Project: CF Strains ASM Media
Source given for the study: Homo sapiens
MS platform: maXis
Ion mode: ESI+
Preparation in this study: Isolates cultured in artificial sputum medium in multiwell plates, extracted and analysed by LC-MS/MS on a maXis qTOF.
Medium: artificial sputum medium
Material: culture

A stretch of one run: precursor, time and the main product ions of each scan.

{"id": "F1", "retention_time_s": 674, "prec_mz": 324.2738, "mz": [324.2752, 114.0441, 252.0642, 126.0409, 279.1818, 99.0149, 172.0434, 112.0239, 113.0321, 86.0059, 210.1307, 158.9628, 100.0238, 322.1643, 186.2212, 192.1707, 128.9746, 226.1434], "intensity": [100, 13, 10, 10, 9, 9, 8, 8, 8, 8, 8, 8, 7, 7, 7, 7, 7, 6]}

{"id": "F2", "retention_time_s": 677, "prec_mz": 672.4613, "mz": [672.4650, 399.3286, 400.3369, 615.4966, 274.1428, 191.0576, 480.4867, 276.1582, 670.3582, 401.3358, 131.0349, 264.2675, 563.3921, 327.3083, 495.4037, 670.6412, 571.3799, 321.3193], "intensity": [100, 54, 26, 23, 23, 19, 15, 15, 15, 14, 14, 13, 13, 13, 13, 13, 12, 12]}

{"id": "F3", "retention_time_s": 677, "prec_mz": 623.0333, "mz": [623.0327, 540.0101, 620.3588, 619.3707, 478.9719, 558.0130, 455.9896, 245.9383, 350.2343, 512.2859, 621.3887, 252.2710, 265.2766, 324.3019, 284.2900, 573.3726, 265.9537, 274.9433], "intensity": [100, 79, 46, 45, 37, 35, 28, 23, 23, 23, 23, 23, 21, 21, 20, 20, 20, 20]}

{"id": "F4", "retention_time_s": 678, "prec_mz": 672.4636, "mz": [399.3261, 672.4663, 276.1617, 401.3404, 400.3335, 191.0604, 95.0845, 669.9243, 615.4919, 669.6543, 669.7418, 192.0718, 277.1578, 341.2496, 111.1210, 278.1668, 248.2416, 670.4456], "intensity": [100, 75, 52, 30, 30, 27, 21, 19, 17, 16, 16, 15, 14, 14, 13, 13, 12, 12]}

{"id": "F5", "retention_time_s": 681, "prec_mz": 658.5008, "mz": [656.4857, 658.4994, 544.3657, 546.3721, 477.3285, 191.1085, 432.2435, 655.4914, 422.1922, 146.1324, 547.3739, 323.2928, 512.5064, 655.6582, 227.0950, 200.1270, 612.4084, 151.0707], "intensity": [100, 88, 40, 24, 17, 15, 15, 15, 14, 13, 13, 12, 12, 12, 11, 11, 11, 10]}

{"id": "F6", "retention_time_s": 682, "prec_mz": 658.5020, "mz": [658.5040, 656.4875, 655.4928, 546.3757, 547.3813, 544.3613, 434.2501, 373.2161, 374.2482, 549.3480, 162.0607, 183.0101, 225.0768, 435.2643, 179.0996, 611.5439, 226.0780, 361.1327], "intensity": [100, 37, 36, 22, 18, 16, 13, 12, 11, 10, 10, 10, 10, 10, 9, 9, 9, 9]}

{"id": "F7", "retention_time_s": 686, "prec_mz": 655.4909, "mz": [655.4911, 192.1413, 265.1271, 264.1261, 317.2050, 257.9807, 653.6044, 318.2048, 546.3755, 236.1250, 182.1660, 282.1328, 434.2455, 131.0323, 262.2285, 191.1438, 197.1094, 429.2870], "intensity": [100, 85, 61, 56, 51, 43, 43, 40, 40, 39, 38, 38, 36, 36, 35, 34, 34, 34]}

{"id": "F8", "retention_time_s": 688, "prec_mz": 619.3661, "mz": [619.3697, 413.9803, 473.1939, 616.5050, 186.9677, 264.2788, 582.8641, 302.1582, 429.3617, 540.0103, 346.9123, 336.1964, 578.4764, 109.0663, 340.2910, 558.0125, 237.1888, 349.9624], "intensity": [100, 28, 20, 18, 18, 16, 16, 15, 15, 15, 15, 14, 14, 14, 14, 14, 13, 13]}

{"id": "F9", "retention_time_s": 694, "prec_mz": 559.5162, "mz": [264.2697, 559.5240, 357.1992, 92.9545, 545.5195, 263.8992, 557.4855, 322.9176, 544.5148, 195.0056, 252.2648, 457.2624, 282.3160, 298.9879, 114.0909, 135.0057, 323.3571, 514.4073], "intensity": [100, 63, 17, 15, 15, 14, 14, 14, 12, 12, 12, 12, 12, 11, 11, 11, 11, 10]}

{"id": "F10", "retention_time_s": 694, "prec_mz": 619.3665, "mz": [619.3677, 540.0062, 206.9616, 175.1338, 463.1857, 212.9206, 252.1716, 558.0178, 405.3360, 477.9897, 383.2536, 421.4166, 582.4952, 455.9414, 573.3660, 288.9983, 418.9962, 290.0130], "intensity": [100, 50, 24, 22, 21, 20, 20, 20, 20, 19, 19, 19, 19, 18, 18, 18, 18, 18]}

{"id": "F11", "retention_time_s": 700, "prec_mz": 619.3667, "mz": [619.3680, 540.0054, 478.0062, 264.2766, 600.4143, 259.8712, 310.3115, 203.1525, 462.7270, 279.2343, 181.0997, 465.4077, 604.6008, 203.1808, 133.0997, 125.0940, 237.2131, 357.1984], "intensity": [100, 51, 41, 28, 24, 22, 22, 21, 21, 20, 20, 20, 19, 18, 18, 18, 18, 18]}

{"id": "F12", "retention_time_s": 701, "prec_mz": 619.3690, "mz": [619.3668, 558.0229, 477.9872, 351.9626, 561.4594, 529.0134, 184.7755, 264.2727, 504.3267, 479.1327, 161.1280, 457.2667, 546.3672, 252.2758, 283.2637, 559.1162, 244.1740, 515.3185], "intensity": [100, 38, 26, 23, 22, 22, 21, 21, 21, 21, 20, 19, 19, 19, 19, 18, 18, 18]}

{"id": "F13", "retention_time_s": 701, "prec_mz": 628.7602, "mz": [319.2223, 186.1203, 157.1006, 559.4970, 95.0902, 183.1470, 256.1551, 349.2752, 371.2351, 367.2702, 626.8968, 191.1278, 389.2594, 218.9349, 135.1097, 438.2095, 256.9575, 577.4831], "intensity": [100, 93, 86, 85, 76, 75, 74, 71, 71, 70, 70, 67, 67, 63, 62, 62, 61, 61]}

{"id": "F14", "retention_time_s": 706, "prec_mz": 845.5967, "mz": [260.1667, 258.1532, 261.1700, 492.1212, 157.1212, 223.9876, 186.1292, 87.0442, 97.0679, 422.9446, 310.8344, 386.3462, 643.0310, 646.6099, 723.4982, 90.9777, 262.1425, 189.0860], "intensity": [100, 17, 16, 11, 8, 8, 8, 8, 7, 7, 7, 7, 7, 7, 7, 6, 6, 6]}

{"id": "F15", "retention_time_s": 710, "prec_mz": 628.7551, "mz": [591.4958, 319.2286, 353.2651, 586.4259, 123.8921, 279.1785, 232.2615, 339.2849, 607.0043, 626.5313, 279.2367, 111.0852, 572.4971, 375.3675, 265.1827, 377.2725, 411.3250, 488.3399], "intensity": [100, 79, 69, 46, 42, 41, 39, 38, 38, 38, 38, 37, 37, 36, 34, 33, 33, 33]}

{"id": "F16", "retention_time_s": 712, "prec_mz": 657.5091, "mz": [657.5082, 377.2653, 321.2444, 320.2281, 341.3156, 183.1391, 294.2194, 319.2292, 322.2468, 551.4301, 408.3436, 375.2717, 280.2294, 357.2409, 397.2807, 378.2775, 530.3820, 261.1650], "intensity": [100, 50, 26, 23, 23, 20, 19, 18, 17, 16, 15, 14, 14, 14, 13, 13, 12, 12]}

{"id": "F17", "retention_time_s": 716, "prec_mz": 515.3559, "mz": [515.3537, 256.2659, 81.0733, 477.4274, 173.0849, 161.1302, 269.8150, 408.7842, 457.2146, 319.3796, 283.2597, 369.2643, 209.0827, 204.1340, 242.1431, 418.6861, 69.0332, 471.2927], "intensity": [100, 35, 26, 26, 23, 22, 20, 20, 19, 19, 18, 18, 18, 17, 16, 16, 16, 16]}

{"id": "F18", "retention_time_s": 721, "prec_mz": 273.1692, "mz": [175.0636, 188.0741, 186.0524, 146.0633, 159.0713, 147.0714, 201.0830, 273.1695, 174.0590, 175.1058, 89.0783, 187.0630, 79.8965, 148.0857, 200.0734, 155.0820, 258.1582, 161.0018], "intensity": [100, 28, 24, 21, 21, 18, 11, 10, 9, 8, 8, 8, 7, 7, 7, 7, 7, 7]}

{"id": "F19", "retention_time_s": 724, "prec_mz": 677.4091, "mz": [677.4107, 81.0717, 674.6559, 363.1715, 360.3239, 199.1382, 292.2989, 184.0788, 539.2993, 283.1882, 623.3828, 252.2629, 157.1583, 415.0988, 264.2705, 402.3437, 634.5994, 511.3008], "intensity": [100, 22, 22, 19, 18, 17, 16, 16, 16, 15, 15, 15, 14, 14, 14, 14, 14, 13]}

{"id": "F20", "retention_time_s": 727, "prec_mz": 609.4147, "mz": [609.4177, 369.2088, 607.3182, 283.2696, 264.1734, 309.3180, 441.2202, 136.0608, 306.2074, 135.0840, 203.1243, 344.3306, 607.4780, 221.2229, 313.2707, 441.2601, 523.2993, 606.4062], "intensity": [100, 33, 25, 24, 16, 14, 14, 13, 13, 13, 13, 12, 12, 12, 12, 12, 12, 12]}

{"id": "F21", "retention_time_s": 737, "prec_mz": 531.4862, "mz": [531.4844, 211.0508, 295.2773, 155.0349, 364.1830, 399.1165, 529.5114, 487.3254, 229.8019, 236.2500, 243.2831, 286.1833, 427.2555, 473.4060, 205.2036, 279.0919, 451.7951, 238.1849], "intensity": [100, 18, 15, 14, 13, 13, 13, 13, 12, 12, 12, 12, 12, 11, 11, 11, 11, 11]}

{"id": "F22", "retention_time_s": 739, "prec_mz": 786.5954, "mz": [184.0773, 786.5886, 146.9822, 667.5270, 690.7231, 115.1253, 157.1238, 219.1824, 549.4625, 784.5898, 147.1944, 418.9442, 283.2693, 782.5758, 186.0787, 164.0149, 577.5240, 747.2272], "intensity": [100, 57, 14, 14, 14, 14, 13, 13, 13, 13, 13, 13, 13, 12, 12, 12, 12, 12]}

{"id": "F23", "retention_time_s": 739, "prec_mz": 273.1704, "mz": [175.0648, 186.0566, 188.0729, 146.0600, 148.0905, 172.0784, 202.0896, 200.0725, 147.0691, 174.0566, 230.1402, 212.0752, 215.0904, 176.0719, 133.0544, 118.0659, 104.0520, 188.0980], "intensity": [100, 47, 40, 28, 27, 23, 18, 15, 14, 13, 13, 10, 10, 9, 9, 8, 8, 8]}

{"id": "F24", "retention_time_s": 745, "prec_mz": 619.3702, "mz": [619.3727, 617.4114, 616.5810, 490.2928, 461.4850, 616.6299, 275.1744, 559.0292, 394.0699, 289.9490, 258.1093, 316.2161, 383.4019, 127.0070, 162.0581, 352.9482, 190.9686, 226.2722], "intensity": [100, 36, 34, 32, 30, 28, 26, 26, 25, 24, 23, 23, 23, 23, 23, 23, 22, 22]}

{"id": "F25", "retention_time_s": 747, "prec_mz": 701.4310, "mz": [184.0772, 645.3777, 605.5446, 698.9540, 429.0371, 701.4332, 86.0981, 631.4895, 326.2700, 335.3156, 348.1470, 325.2188, 320.1519, 248.1568, 203.1446, 647.3732, 185.0809, 509.1822], "intensity": [100, 46, 28, 25, 25, 24, 22, 20, 20, 19, 19, 18, 17, 16, 16, 15, 15, 15]}

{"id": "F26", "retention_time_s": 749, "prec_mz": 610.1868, "mz": [355.0735, 299.0634, 239.1012, 356.0747, 221.0867, 167.0579, 285.0127, 149.0487, 357.0707, 418.9948, 87.0452, 252.2650, 241.0919, 240.0903, 300.0663, 222.0899, 415.0348, 420.9862], "intensity": [100, 42, 37, 33, 32, 31, 29, 27, 26, 19, 18, 15, 15, 14, 13, 13, 12, 12]}

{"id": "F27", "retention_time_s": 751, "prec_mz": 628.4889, "mz": [560.5005, 561.5023, 562.5167, 371.3304, 189.0173, 359.1362, 233.1814, 569.3475, 157.1231, 560.3994, 149.0495, 367.3687, 419.3213, 103.0381, 585.3959, 625.5082, 626.6273, 304.1274], "intensity": [100, 62, 16, 15, 14, 14, 12, 12, 12, 12, 11, 11, 11, 10, 10, 10, 10, 10]}

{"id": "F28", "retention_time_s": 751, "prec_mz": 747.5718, "mz": [747.5745, 745.5651, 560.5020, 635.4449, 633.4259, 605.6136, 209.0772, 273.1956, 606.5510, 267.2712, 195.1636, 745.0095, 115.0802, 185.0807, 175.1336, 195.0026, 206.9013, 104.1083], "intensity": [100, 30, 23, 18, 18, 14, 13, 13, 13, 12, 12, 12, 11, 11, 11, 11, 11, 11]}

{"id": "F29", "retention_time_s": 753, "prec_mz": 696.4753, "mz": [560.5002, 561.5023, 694.6380, 693.5300, 471.1976, 205.1463, 560.1351, 599.5037, 581.5730, 659.6176, 577.5140, 251.8901, 406.2921, 337.2209, 482.0555, 693.4531, 332.2131, 563.5464], "intensity": [100, 34, 27, 12, 12, 11, 11, 11, 10, 10, 10, 9, 9, 9, 9, 9, 8, 8]}

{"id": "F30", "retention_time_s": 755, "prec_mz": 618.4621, "mz": [560.5032, 561.5065, 540.0115, 562.5009, 616.5750, 477.9881, 558.0075, 80.9501, 615.5869, 557.4630, 243.9380, 397.3358, 602.4730, 251.1310, 278.0438, 329.9786, 277.1661, 222.0963], "intensity": [100, 35, 22, 17, 16, 15, 15, 14, 13, 11, 10, 10, 10, 9, 9, 9, 9, 9]}

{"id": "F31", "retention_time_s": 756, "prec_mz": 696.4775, "mz": [560.5054, 561.5059, 562.5148, 561.5725, 694.6779, 693.5114, 561.2758, 639.4890, 325.2043, 161.1129, 248.1317, 560.5854, 333.2764, 473.2767, 375.2560, 562.5784, 648.5620, 640.4976], "intensity": [100, 44, 17, 11, 11, 10, 9, 9, 9, 8, 8, 8, 8, 8, 8, 8, 7, 7]}

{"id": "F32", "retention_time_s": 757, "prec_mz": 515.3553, "mz": [515.3511, 283.2665, 469.3268, 513.5067, 513.4102, 260.1628, 284.2625, 513.4622, 264.2592, 512.5145, 403.1967, 238.1170, 242.2884, 368.2374, 257.3011, 256.2654, 411.2756, 468.3798], "intensity": [100, 25, 18, 17, 15, 13, 13, 13, 12, 12, 12, 12, 12, 12, 11, 11, 11, 10]}

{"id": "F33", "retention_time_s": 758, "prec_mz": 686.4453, "mz": [560.5067, 561.4960, 686.4407, 684.5818, 89.0632, 235.1604, 87.0487, 683.6049, 215.1714, 233.9122, 515.6293, 111.1207, 296.3160, 549.4841, 591.0511, 310.3433, 647.3922, 542.4890], "intensity": [100, 66, 25, 20, 19, 16, 15, 15, 14, 14, 14, 13, 13, 13, 13, 12, 12, 12]}

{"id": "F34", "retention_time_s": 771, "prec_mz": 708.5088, "mz": [607.3937, 551.3269, 663.4496, 552.3318, 664.4597, 639.4896, 495.2663, 609.3929, 705.4314, 608.3972, 610.4070, 687.5026, 145.9568, 708.5074, 190.1229, 706.4349, 184.0760, 434.2894], "intensity": [100, 54, 51, 48, 48, 29, 26, 21, 19, 19, 19, 18, 18, 18, 15, 15, 15, 15]}

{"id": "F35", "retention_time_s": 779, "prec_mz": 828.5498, "mz": [166.0983, 165.1141, 167.1036, 686.4554, 701.4262, 83.0617, 620.5278, 685.4404, 260.1668, 162.1188, 184.0710, 97.9138, 291.2128, 529.4893, 662.5534, 760.4718, 168.1006, 126.8636], "intensity": [100, 30, 25, 14, 11, 9, 9, 9, 9, 8, 8, 8, 8, 7, 7, 7, 7, 7]}

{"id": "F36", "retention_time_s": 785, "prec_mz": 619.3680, "mz": [619.3687, 540.0221, 616.5854, 287.9482, 229.1426, 462.5013, 417.8088, 445.0603, 617.5876, 617.3848, 471.0218, 536.9755, 575.6404, 311.3109, 559.5391, 455.9880, 617.4739, 275.9395], "intensity": [100, 36, 32, 23, 21, 20, 19, 19, 19, 18, 18, 18, 17, 17, 17, 17, 16, 15]}

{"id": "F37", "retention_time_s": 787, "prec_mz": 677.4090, "mz": [551.3282, 607.3911, 495.2665, 663.4532, 552.3336, 608.3955, 496.2699, 439.2030, 664.4532, 677.4099, 607.5129, 83.0832, 495.7204, 664.5356, 265.1565, 551.4426, 617.5145, 303.1540], "intensity": [100, 89, 63, 46, 26, 24, 18, 18, 12, 9, 3, 3, 3, 3, 3, 3, 3, 2]}

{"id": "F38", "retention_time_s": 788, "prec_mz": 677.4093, "mz": [551.3282, 607.3890, 663.4544, 495.2679, 608.3920, 552.3325, 439.2028, 496.2694, 664.4589, 677.4055, 551.1717, 653.8870, 675.5065, 663.5549, 439.2829, 551.4164, 608.4880, 126.8678], "intensity": [100, 96, 60, 58, 28, 23, 23, 14, 12, 9, 4, 3, 3, 3, 3, 3, 3, 3]}

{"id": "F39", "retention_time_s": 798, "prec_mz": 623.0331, "mz": [623.0349, 540.0072, 477.9839, 478.9843, 558.0142, 475.9953, 457.9892, 265.2682, 247.9279, 302.8670, 266.1967, 358.8011, 274.9299, 344.9418, 407.8167, 235.0081, 274.7783, 528.2131], "intensity": [100, 61, 38, 26, 25, 23, 18, 18, 17, 17, 16, 16, 16, 16, 16, 15, 15, 15]}

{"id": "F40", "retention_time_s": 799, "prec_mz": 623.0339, "mz": [540.0071, 623.0341, 558.0193, 477.9922, 393.9737, 413.9745, 475.9977, 269.9372, 370.9590, 115.1143, 351.9547, 539.7886, 322.1248, 458.0104, 268.8791, 433.9975, 352.9624, 291.9421], "intensity": [100, 87, 73, 47, 44, 35, 26, 25, 24, 21, 21, 21, 19, 19, 19, 19, 17, 17]}

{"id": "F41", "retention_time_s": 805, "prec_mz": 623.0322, "mz": [540.0079, 623.0331, 477.9905, 393.9720, 558.0180, 289.9456, 455.9912, 457.9817, 266.9268, 476.0016, 416.9539, 541.0104, 414.9763, 456.9922, 327.9627, 413.9775, 185.9525, 228.9829], "intensity": [100, 96, 48, 31, 28, 24, 23, 20, 19, 19, 16, 15, 15, 15, 14, 14, 14, 13]}

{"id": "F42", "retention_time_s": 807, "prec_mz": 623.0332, "mz": [623.0304, 540.0076, 475.9944, 558.0219, 393.9747, 391.9779, 541.0032, 123.9960, 477.9914, 415.9772, 353.9541, 351.9608, 331.9606, 455.9940, 354.9481, 559.0231, 411.9919, 93.0176], "intensity": [100, 65, 33, 30, 24, 20, 18, 17, 17, 17, 15, 14, 14, 13, 11, 11, 10, 10]}

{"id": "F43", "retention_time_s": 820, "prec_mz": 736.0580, "mz": [644.0093, 645.0112, 579.3416, 285.1817, 557.7809, 668.3718, 585.1694, 530.7740, 233.1678, 115.0408, 577.7399, 581.8514, 644.1335, 631.1931, 375.9332, 422.1833, 622.0347, 522.3537], "intensity": [100, 44, 15, 15, 15, 14, 14, 14, 13, 13, 13, 12, 12, 12, 12, 12, 12, 12]}

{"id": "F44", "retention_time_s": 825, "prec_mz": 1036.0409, "mz": [943.9943, 115.0387, 702.9523, 459.0999, 629.5215, 673.7068, 699.2311, 527.5186, 526.9982, 917.5205, 558.7111, 962.0266, 938.3809, 945.0002, 1002.2870, 622.0327, 624.0323, 713.7767], "intensity": [100, 29, 18, 11, 11, 11, 11, 10, 10, 10, 10, 10, 9, 9, 9, 9, 9, 9]}

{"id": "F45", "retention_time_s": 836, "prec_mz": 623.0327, "mz": [623.0326, 540.0052, 558.0178, 393.9762, 477.9917, 351.9590, 353.9602, 413.9763, 354.9475, 455.9868, 542.0217, 373.9610, 475.9977, 414.9885, 289.9463, 247.9311, 125.9923, 331.9530], "intensity": [100, 62, 28, 24, 17, 14, 14, 13, 13, 11, 10, 10, 9, 9, 9, 9, 8, 8]}
